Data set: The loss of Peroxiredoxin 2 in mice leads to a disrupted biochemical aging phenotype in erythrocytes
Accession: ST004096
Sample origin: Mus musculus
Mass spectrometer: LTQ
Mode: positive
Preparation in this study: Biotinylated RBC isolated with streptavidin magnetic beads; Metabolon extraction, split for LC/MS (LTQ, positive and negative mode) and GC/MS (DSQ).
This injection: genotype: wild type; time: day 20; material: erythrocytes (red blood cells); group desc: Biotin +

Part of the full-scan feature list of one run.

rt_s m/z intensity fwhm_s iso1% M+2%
374 303.9 4.1e4 12 - -
374 858.5 4.0e4 3 - -
374 528.3 2.7e4 9 - -
374 439.4 2.7e4 8 - -
374 450.0 2.6e4 5 - -
374 862.2 2.5e4 6 - -
374 317.2 2.4e4 13 - -
374 269.2 2.3e4 3 - -
374 904.5 2.1e4 2 - -
374 887.8 2.0e4 3 - -
374 844.4 1.9e4 5 - -
374 335.2 1.9e4 5 - -
374 248.1 1.9e4 4 - -
374 497.4 1.6e4 4 - -
374 430.2 1.6e4 6 - -
374 837.6 1.5e4 8 - -
374 517.4 1.4e4 6 - -
374 277.1 1.3e4 15 - -
374 482.1 1.2e4 3 - -
375 828.4 4.9e4 5 - -
375 445.3 3.6e4 4 - -
375 356.2 3.6e4 14 - -
375 319.0 3.5e4 4 - -
375 298.2 3.4e4 4 - -
375 477.3 3.2e4 3 - -
375 425.5 3.2e4 5 - -
375 362.2 3.0e4 6 - -
375 268.1 2.9e4 15 - -
375 533.3 2.8e4 3 - -
375 823.5 2.6e4 2 - -
375 316.1 2.2e4 13 - -
375 264.1 2.1e4 16 - -
375 506.4 1.8e4 4 - -
375 357.3 1.8e4 4 - -
375 884.5 1.7e4 2 - -
375 265.1 1.6e4 12 - -
375 339.3 1.5e4 7 - -
375 800.5 1.2e4 4 - -
375 799.5 1.2e4 3 - -
375 871.3 1.2e4 6 - -
